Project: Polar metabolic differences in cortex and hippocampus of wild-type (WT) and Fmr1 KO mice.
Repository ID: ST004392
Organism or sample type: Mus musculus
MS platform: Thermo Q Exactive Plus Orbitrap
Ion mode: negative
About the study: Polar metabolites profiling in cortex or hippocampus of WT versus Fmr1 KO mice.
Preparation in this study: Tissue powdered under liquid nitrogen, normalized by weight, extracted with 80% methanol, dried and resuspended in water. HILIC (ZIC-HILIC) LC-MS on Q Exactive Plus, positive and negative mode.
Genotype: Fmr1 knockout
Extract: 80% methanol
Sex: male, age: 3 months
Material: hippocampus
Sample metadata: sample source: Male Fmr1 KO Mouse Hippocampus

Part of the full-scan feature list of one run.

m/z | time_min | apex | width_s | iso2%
78.781 | 3.57 | 8.9e4 | 7 | -
227.103 | 3.60 | 1.2e5 | 62 | -
615.039 | 3.62 | 1.8e5 | 30 | -
232.119 | 3.64 | 1.5e5 | 53 | -
819.385 | 3.64 | 1.2e5 | 44 | -
263.044 | 3.64 | 1.1e5 | 21 | -
719.032 | 3.64 | 7.1e4 | 12 | -
621.294 | 3.64 | 9.2e4 | 24 | -
227.067 | 3.74 | 4.9e5 | 24 | -
87.044 | 3.76 | 6.5e5 | 39 | -
76.969 | 3.76 | 4.1e5 | 152 | -
134.040 | 3.76 | 1.3e5 | 7 | -
93.044 | 3.76 | 8.8e4 | 24 | -
255.089 | 3.76 | 8.6e4 | 29 | -
137.034 | 3.78 | 2.4e5 | 30 | -
114.018 | 3.78 | 1.2e5 | 19 | -
180.033 | 3.78 | 8.4e4 | 27 | -
111.055 | 3.78 | 7.6e4 | 11 | -
157.051 | 3.81 | 3.2e5 | 23 | -
134.035 | 3.81 | 2.9e5 | 23 | -
133.051 | 3.81 | 2.4e5 | 16 | -
186.078 | 3.81 | 2.3e5 | 23 | -
163.062 | 3.81 | 2.3e5 | 23 | -
122.035 | 3.81 | 2.2e5 | 13 | -
162.066 | 3.81 | 1.8e5 | 23 | -
124.050 | 3.81 | 1.8e5 | 24 | -
198.078 | 3.81 | 1.4e5 | 23 | -
189.077 | 3.81 | 1.4e5 | 13 | -
149.046 | 3.81 | 1.4e5 | 30 | -
146.071 | 3.81 | 1.3e5 | 26 | -
110.035 | 3.81 | 1.3e5 | 23 | -
138.066 | 3.81 | 1.2e5 | 13 | -
177.077 | 3.81 | 1.1e5 | 23 | -
99.019 | 3.81 | 1.1e5 | 9 | -
184.061 | 3.81 | 1.0e5 | 24 | -
146.035 | 3.81 | 9.8e4 | 16 | -
134.071 | 3.81 | 9.4e4 | 11 | -
108.055 | 3.81 | 8.5e4 | 13 | -
200.093 | 3.81 | 8.4e4 | 20 | -
212.094 | 3.81 | 8.2e4 | 14 | -
190.073 | 3.81 | 8.0e4 | 23 | -
216.089 | 3.81 | 7.9e4 | 24 | -
116.024 | 3.81 | 7.6e4 | 24 | -
152.045 | 3.81 | 7.4e4 | 13 | -
119.024 | 3.81 | 7.0e4 | 32 | -
131.035 | 3.83 | 3.1e5 | 23 | -
177.022 | 3.83 | 2.9e5 | 27 | -
147.067 | 3.83 | 1.8e5 | 23 | -
144.056 | 3.83 | 1.6e5 | 24 | -
172.062 | 3.83 | 1.3e5 | 23 | -
213.089 | 3.83 | 1.1e5 | 24 | -
160.051 | 3.83 | 1.1e5 | 23 | -
183.067 | 3.83 | 8.9e4 | 22 | -
156.056 | 3.83 | 8.3e4 | 14 | -
210.078 | 3.83 | 8.2e4 | 23 | -
119.060 | 3.83 | 8.1e4 | 16 | -
814.726 | 3.83 | 8.0e4 | 30 | -
123.011 | 3.83 | 7.7e4 | 19 | -
174.066 | 3.83 | 7.2e4 | 10 | -
80.964 | 3.86 | 4.5e5 | 16 | -
85.028 | 3.86 | 3.1e5 | 32 | -
603.280 | 3.86 | 1.1e5 | 30 | -
166.050 | 3.86 | 8.0e4 | 17 | -
165.077 | 3.88 | 9.3e4 | 14 | -
202.108 | 3.88 | 6.8e4 | 65 | -
610.792 | 3.90 | 2.0e5 | 23 | -
134.061 | 3.90 | 7.9e4 | 7 | -
603.531 | 3.93 | 1.2e5 | 26 | -
78.744 | 3.93 | 9.8e4 | 9 | -
815.061 | 3.93 | 8.0e4 | 29 | -
604.787 | 3.93 | 2.1e5 | 30 | -
112.022 | 3.95 | 1.3e5 | 33 | -
820.055 | 3.95 | 1.0e5 | 43 | -
806.720 | 3.95 | 8.5e4 | 27 | -
611.544 | 3.96 | 1.0e5 | 26 | -
114.055 | 3.98 | 4.7e5 | 19 | -
805.382 | 3.98 | 4.2e5 | 30 | -
92.024 | 3.98 | 4.0e5 | 19 | -
191.082 | 3.98 | 2.8e5 | 27 | -
152.001 | 3.98 | 1.0e5 | 19 | -
110.035 | 3.98 | 9.7e4 | 13 | -
133.040 | 3.98 | 8.0e4 | 7 | -
134.070 | 3.98 | 7.1e4 | 7 | -
133.059 | 3.98 | 6.7e4 | 7 | -
611.042 | 4.00 | 2.1e5 | 29 | -
207.087 | 4.00 | 8.1e4 | 29 | -
238.127 | 4.00 | 7.4e4 | 177 | -
194.048 | 4.02 | 5.2e5 | 20 | -
134.041 | 4.02 | 4.7e5 | 13 | -
806.386 | 4.02 | 1.8e5 | 31 | -
134.059 | 4.02 | 8.4e4 | 10 | -
88.039 | 4.05 | 2.8e5 | 47 | -
155.070 | 4.05 | 2.0e5 | 16 | -
134.062 | 4.05 | 1.6e5 | 11 | -
154.062 | 4.05 | 1.0e5 | 16 | -
302.066 | 4.05 | 2.4e5 | 34 | -
114.055 | 4.07 | 5.2e5 | 6 | -
134.040 | 4.07 | 4.9e5 | 11 | -
134.029 | 4.07 | 1.9e5 | 7 | -
819.720 | 4.07 | 9.7e4 | 20 | -
304.097 | 4.07 | 1.2e5 | 26 | -
134.050 | 4.09 | 4.4e5 | 14 | -
170.996 | 4.09 | 1.7e5 | 44 | -
133.996 | 4.09 | 1.5e5 | 16 | -
310.116 | 4.09 | 9.2e4 | 37 | -
304.063 | 4.10 | 7.4e4 | 32 | -
103.039 | 4.12 | 5.5e5 | 16 | -
87.007 | 4.12 | 4.7e5 | 9 | -
128.941 | 4.12 | 4.3e5 | 6 | -
204.066 | 4.12 | 2.2e5 | 20 | -
555.169 | 4.12 | 1.8e5 | 20 | -
162.022 | 4.12 | 1.1e5 | 27 | -
543.178 | 4.12 | 9.8e4 | 17 | -
288.071 | 4.14 | 5.8e5 | 29 | -
115.075 | 4.14 | 3.8e5 | 114 | -
136.990 | 4.14 | 2.0e5 | 19 | -
131.035 | 4.14 | 2.0e5 | 7 | -
234.044 | 4.14 | 1.3e5 | 33 | -
212.002 | 4.14 | 1.0e5 | 17 | -
108.019 | 4.14 | 9.3e4 | 11 | -
592.281 | 4.14 | 7.2e4 | 23 | -
540.176 | 4.15 | 6.1e5 | 17 | -
252.088 | 4.15 | 1.5e5 | 27 | -
309.113 | 4.17 | 6.1e5 | 47 | -
312.095 | 4.17 | 3.1e5 | 23 | -
158.045 | 4.17 | 1.7e5 | 34 | -
304.045 | 4.17 | 1.0e5 | 27 | -
213.016 | 4.17 | 8.8e4 | 24 | -
218.114 | 4.17 | 7.2e4 | 11 | -
557.849 | 4.17 | 7.0e4 | 4 | -
459.131 | 4.17 | 6.8e4 | 14 | -
114.055 | 4.19 | 6.0e5 | 7 | -
134.052 | 4.19 | 4.2e5 | 9 | -
477.177 | 4.19 | 9.7e4 | 23 | -
128.941 | 4.21 | 7.6e5 | 13 | -
187.108 | 4.21 | 2.1e5 | 36 | -
222.077 | 4.21 | 2.1e5 | 25 | -
134.030 | 4.21 | 1.6e5 | 6 | -
134.097 | 4.21 | 1.5e5 | 6 | -
146.024 | 4.21 | 1.0e5 | 185 | -
549.848 | 4.21 | 9.5e4 | 10 | -
718.697 | 4.21 | 9.1e4 | 27 | -
378.123 | 4.21 | 7.5e4 | 17 | -
154.086 | 4.21 | 7.2e4 | 177 | -
217.119 | 4.24 | 6.5e5 | 27 | -
102.055 | 4.24 | 5.2e5 | 100 | -
134.051 | 4.24 | 5.2e5 | 11 | -
115.039 | 4.24 | 3.0e5 | 36 | -
215.103 | 4.24 | 1.3e5 | 47 | -
687.312 | 4.24 | 7.6e4 | 24 | -
358.198 | 4.24 | 7.0e4 | 37 | -
493.186 | 4.24 | 1.4e5 | 23 | -
485.200 | 4.24 | 1.3e5 | 23 | -
130.938 | 4.26 | 2.2e5 | 17 | -
258.146 | 4.26 | 1.6e5 | 23 | -
134.062 | 4.26 | 1.3e5 | 10 | -
220.101 | 4.26 | 9.0e4 | 17 | -
160.097 | 4.26 | 8.7e4 | 27 | -
223.075 | 4.26 | 1.3e5 | 20 | -
411.144 | 4.26 | 8.2e4 | 20 | -
92.024 | 4.28 | 4.8e5 | 24 | -
131.035 | 4.28 | 3.9e5 | 6 | -
136.050 | 4.28 | 3.3e5 | 9 | -
133.051 | 4.28 | 2.8e5 | 9 | -
147.067 | 4.28 | 2.6e5 | 9 | -
325.108 | 4.28 | 2.3e5 | 31 | -
188.092 | 4.28 | 1.9e5 | 44 | -
146.071 | 4.28 | 1.7e5 | 14 | -
225.088 | 4.28 | 1.6e5 | 42 | -
138.066 | 4.28 | 1.4e5 | 9 | -
549.648 | 4.28 | 1.1e5 | 20 | -
134.071 | 4.28 | 9.8e4 | 7 | -
111.055 | 4.28 | 9.2e4 | 13 | -
135.055 | 4.28 | 8.8e4 | 53 | -
200.093 | 4.28 | 8.5e4 | 9 | -
212.093 | 4.28 | 8.3e4 | 13 | -
203.093 | 4.28 | 7.1e4 | 6 | -
122.035 | 4.31 | 3.2e5 | 9 | -
172.062 | 4.31 | 1.6e5 | 14 | -
95.024 | 4.31 | 1.5e5 | 9 | -
96.055 | 4.31 | 1.2e5 | 10 | -
164.985 | 4.31 | 1.0e5 | 19 | -
183.067 | 4.31 | 1.0e5 | 6 | -
164.046 | 4.31 | 1.0e5 | 13 | -
119.060 | 4.31 | 9.4e4 | 10 | -
228.089 | 4.31 | 9.2e4 | 3 | -
549.447 | 4.31 | 8.5e4 | 20 | -
462.192 | 4.33 | 1.0e5 | 33 | -
134.097 | 4.33 | 8.4e4 | 7 | -
200.002 | 4.36 | 2.1e5 | 19 | -
344.146 | 4.36 | 8.6e4 | 63 | -
88.039 | 4.38 | 5.3e5 | 20 | -
99.019 | 4.38 | 1.1e5 | 13 | -
218.112 | 4.38 | 9.4e4 | 13 | -
139.050 | 4.38 | 7.4e4 | 10 | -
237.055 | 4.40 | 1.4e5 | 24 | -
218.113 | 4.40 | 1.0e5 | 24 | -
147.029 | 4.40 | 7.3e4 | 16 | -
189.033 | 4.43 | 2.3e5 | 24 | -
132.011 | 4.43 | 2.2e5 | 19 | -
234.008 | 4.43 | 9.2e4 | 23 | -
218.094 | 4.45 | 1.3e5 | 26 | -
151.006 | 4.45 | 1.1e5 | 21 | -
445.200 | 4.45 | 1.1e5 | 27 | -
155.045 | 4.45 | 9.6e4 | 24 | -
88.011 | 4.45 | 7.7e4 | 20 | -
166.053 | 4.48 | 6.8e5 | 233 | -
437.214 | 4.48 | 3.2e5 | 28 | -
185.012 | 4.48 | 2.8e5 | 20 | -
249.055 | 4.52 | 1.6e5 | 32 | -
322.077 | 4.52 | 1.6e5 | 30 | -
244.100 | 4.55 | 1.2e5 | 27 | -
218.114 | 4.55 | 1.1e5 | 16 | -
240.085 | 4.55 | 8.9e4 | 25 | -
73.028 | 4.57 | 3.5e5 | 17 | -
94.037 | 4.57 | 1.3e5 | 195 | -
133.051 | 4.57 | 1.3e5 | 6 | -
251.078 | 4.59 | 9.6e4 | 23 | -
330.087 | 4.62 | 1.0e5 | 16 | -
155.001 | 4.62 | 7.2e4 | 20 | -
71.012 | 4.64 | 5.7e5 | 17 | -
73.028 | 4.64 | 4.5e5 | 17 | -
144.029 | 4.64 | 1.7e5 | 24 | -
95.951 | 4.64 | 1.5e5 | 19 | -
167.016 | 4.64 | 9.0e4 | 10 | -
130.050 | 4.67 | 5.7e5 | 17 | -
79.956 | 4.67 | 1.3e5 | 13 | -
281.099 | 4.67 | 1.2e5 | 3 | -
133.050 | 4.67 | 9.9e4 | 7 | -
219.101 | 4.67 | 7.7e4 | 34 | -
88.039 | 4.69 | 6.9e5 | 29 | -
129.018 | 4.69 | 5.0e5 | 43 | -
218.092 | 4.69 | 1.4e5 | 39 | -
166.009 | 4.69 | 1.3e5 | 9 | -
164.057 | 4.69 | 7.5e4 | 20 | -
221.030 | 4.69 | 7.2e4 | 23 | -
355.045 | 4.69 | 6.4e5 | 14 | -
470.159 | 4.69 | 9.1e4 | 16 | -
111.015 | 4.71 | 7.8e4 | 6 | -
239.140 | 4.72 | 9.7e4 | 181 | -
462.173 | 4.74 | 5.5e5 | 15 | -
167.001 | 4.74 | 1.7e5 | 21 | -
185.111 | 4.76 | 3.3e5 | 399 | -
188.056 | 4.76 | 1.7e5 | 32 | -
243.135 | 4.76 | 7.4e4 | 17 | -
78.958 | 4.76 | 7.4e4 | 39 | -
130.050 | 4.79 | 7.1e5 | 7 | -
133.051 | 4.79 | 1.9e5 | 9 | -
111.015 | 4.79 | 1.1e5 | 7 | -
463.177 | 4.79 | 1.1e5 | 16 | -
167.016 | 4.81 | 2.3e5 | 19 | -
79.956 | 4.81 | 1.6e5 | 14 | -
169.061 | 4.81 | 1.1e5 | 27 | -
150.030 | 4.81 | 8.7e4 | 7 | -
135.055 | 4.81 | 7.4e4 | 23 | -
196.062 | 4.81 | 7.0e4 | 6 | -
195.066 | 4.81 | 6.9e4 | 21 | -
152.045 | 4.81 | 6.8e4 | 10 | -
106.980 | 4.83 | 2.8e5 | 23 | -
166.010 | 4.83 | 2.4e5 | 16 | -
196.134 | 4.83 | 9.6e4 | 59 | -
166.026 | 4.83 | 8.5e4 | 13 | -
178.009 | 4.83 | 7.3e4 | 7 | -
169.016 | 4.83 | 6.9e4 | 17 | -
111.024 | 4.83 | 6.9e4 | 10 | -
130.050 | 4.86 | 6.9e5 | 6 | -
147.044 | 4.86 | 5.4e5 | 14 | -
190.017 | 4.86 | 3.0e5 | 30 | -
111.015 | 4.86 | 1.6e5 | 14 | -
111.022 | 4.86 | 1.5e5 | 16 | -
517.135 | 4.86 | 1.0e5 | 21 | -
265.044 | 4.86 | 3.9e5 | 24 | -
274.112 | 4.86 | 1.9e5 | 65 | -
356.029 | 4.86 | 1.2e5 | 23 | -
434.088 | 4.86 | 8.7e4 | 21 | -
555.238 | 4.86 | 7.5e4 | 26 | -
408.141 | 4.88 | 2.6e5 | 14 | -
189.003 | 4.88 | 2.6e5 | 40 | -
180.033 | 4.88 | 2.6e5 | 57 | -
110.023 | 4.88 | 2.4e5 | 20 | -
494.122 | 4.88 | 2.4e5 | 20 | -
306.058 | 4.88 | 1.8e5 | 26 | -
111.023 | 4.88 | 1.8e5 | 21 | -
124.006 | 4.88 | 8.8e4 | 27 | -
148.006 | 4.88 | 7.5e4 | 21 | -
124.039 | 4.88 | 7.0e4 | 14 | -
231.044 | 4.88 | 7.0e4 | 23 | -
200.056 | 4.90 | 2.3e5 | 19 | -
281.036 | 4.90 | 1.7e5 | 21 | -
112.039 | 4.90 | 1.2e5 | 41 | -
426.124 | 4.90 | 1.1e5 | 17 | -
152.034 | 4.90 | 9.4e4 | 24 | -
329.021 | 4.90 | 9.0e4 | 14 | -
179.016 | 4.90 | 8.4e4 | 11 | -
145.013 | 4.90 | 6.9e4 | 9 | -
140.034 | 4.90 | 6.8e4 | 19 | -
279.039 | 4.91 | 4.6e5 | 22 | -
433.106 | 4.91 | 1.3e5 | 16 | -
76.969 | 4.93 | 4.4e5 | 29 | -
509.114 | 4.93 | 2.0e5 | 17 | -
112.016 | 4.93 | 1.8e5 | 20 | -
101.944 | 4.93 | 7.8e4 | 7 | -
130.050 | 4.95 | 7.5e5 | 9 | -
488.136 | 4.95 | 2.9e5 | 17 | -
327.024 | 4.95 | 2.6e5 | 15 | -
411.091 | 4.95 | 2.3e5 | 19 | -
84.950 | 4.95 | 1.9e5 | 20 | -
454.150 | 4.95 | 1.1e5 | 23 | -
173.008 | 4.95 | 9.2e4 | 14 | -
572.115 | 4.96 | 8.6e4 | 29 | -
91.029 | 4.98 | 6.8e5 | 7 | -
82.953 | 4.98 | 5.7e5 | 16 | -
130.040 | 4.98 | 5.5e5 | 7 | -
92.024 | 4.98 | 5.4e5 | 6 | -
425.120 | 4.98 | 5.3e5 | 20 | -
157.051 | 4.98 | 4.9e5 | 7 | -
105.045 | 4.98 | 4.8e5 | 7 | -
82.028 | 4.98 | 4.7e5 | 7 | -
148.051 | 4.98 | 4.6e5 | 7 | -
136.050 | 4.98 | 4.5e5 | 6 | -
134.035 | 4.98 | 4.4e5 | 7 | -
163.062 | 4.98 | 4.0e5 | 6 | -
159.067 | 4.98 | 3.7e5 | 7 | -
150.066 | 4.98 | 3.4e5 | 6 | -
123.055 | 4.98 | 3.2e5 | 7 | -
135.044 | 4.98 | 3.2e5 | 26 | -
186.078 | 4.98 | 3.1e5 | 6 | -
124.050 | 4.98 | 2.8e5 | 7 | -
147.067 | 4.98 | 2.7e5 | 6 | -
146.071 | 4.98 | 2.5e5 | 7 | -
82.040 | 4.98 | 2.5e5 | 7 | -
198.078 | 4.98 | 2.4e5 | 6 | -
142.050 | 4.98 | 2.4e5 | 41 | -
173.046 | 4.98 | 1.9e5 | 6 | -
202.073 | 4.98 | 1.8e5 | 7 | -
110.035 | 4.98 | 1.8e5 | 7 | -
108.019 | 4.98 | 1.8e5 | 6 | -
190.072 | 4.98 | 1.7e5 | 21 | -
138.066 | 4.98 | 1.6e5 | 6 | -
210.078 | 4.98 | 1.6e5 | 6 | -
213.089 | 4.98 | 1.6e5 | 7 | -
95.024 | 4.98 | 1.5e5 | 6 | -
166.010 | 4.98 | 1.5e5 | 10 | -
114.018 | 4.98 | 1.4e5 | 6 | -
134.071 | 4.98 | 1.4e5 | 6 | -
184.062 | 4.98 | 1.4e5 | 6 | -
212.094 | 4.98 | 1.3e5 | 6 | -
86.023 | 4.98 | 1.3e5 | 7 | -
133.040 | 4.98 | 1.2e5 | 6 | -
99.019 | 4.98 | 1.1e5 | 6 | -
125.034 | 4.98 | 1.1e5 | 7 | -
164.046 | 4.98 | 1.0e5 | 9 | -
215.128 | 4.98 | 9.5e4 | 53 | -
165.077 | 4.98 | 8.9e4 | 6 | -
230.104 | 4.98 | 8.8e4 | 5 | -
243.100 | 4.98 | 8.7e4 | 4 | -
139.050 | 4.98 | 8.4e4 | 19 | -
94.028 | 4.98 | 8.1e4 | 20 | -
569.254 | 4.98 | 7.5e4 | 24 | -
237.089 | 4.98 | 7.5e4 | 6 | -
164.082 | 4.98 | 7.4e4 | 11 | -
227.105 | 4.98 | 7.3e4 | 4 | -
245.078 | 4.98 | 2.3e5 | 19 | -
228.089 | 4.98 | 7.7e4 | 4 | -
239.105 | 4.98 | 7.1e4 | 6 | -
131.035 | 5.00 | 6.3e5 | 4 | -
171.067 | 5.00 | 5.5e5 | 7 | -
120.055 | 5.00 | 5.2e5 | 7 | -
121.051 | 5.00 | 4.7e5 | 7 | -
118.040 | 5.00 | 4.4e5 | 7 | -
90.008 | 5.00 | 4.0e5 | 20 | -
133.051 | 5.00 | 3.7e5 | 4 | -
122.035 | 5.00 | 3.7e5 | 4 | -
175.062 | 5.00 | 3.0e5 | 7 | -
163.039 | 5.00 | 2.9e5 | 23 | -
89.020 | 5.00 | 2.6e5 | 6 | -
189.077 | 5.00 | 2.5e5 | 6 | -
173.082 | 5.00 | 2.3e5 | 7 | -
162.066 | 5.00 | 2.3e5 | 7 | -
144.056 | 5.00 | 2.2e5 | 6 | -
172.062 | 5.00 | 2.0e5 | 6 | -
177.077 | 5.00 | 1.9e5 | 6 | -
149.046 | 5.00 | 1.9e5 | 4 | -
116.024 | 5.00 | 1.8e5 | 4 | -
327.085 | 5.00 | 1.7e5 | 43 | -
146.035 | 5.00 | 1.6e5 | 4 | -
187.062 | 5.00 | 1.5e5 | 6 | -
216.088 | 5.00 | 1.5e5 | 4 | -
161.046 | 5.00 | 1.4e5 | 9 | -
178.009 | 5.00 | 1.4e5 | 13 | -
93.008 | 5.00 | 1.4e5 | 7 | -
108.055 | 5.00 | 1.4e5 | 6 | -
160.051 | 5.00 | 1.3e5 | 6 | -
100.039 | 5.00 | 1.2e5 | 30 | -
213.078 | 5.00 | 9.9e4 | 14 | -
203.093 | 5.00 | 9.7e4 | 7 | -
119.060 | 5.00 | 8.8e4 | 6 | -
89.013 | 5.00 | 8.2e4 | 7 | -
174.077 | 5.00 | 8.0e4 | 6 | -
422.088 | 5.00 | 2.7e5 | 20 | -
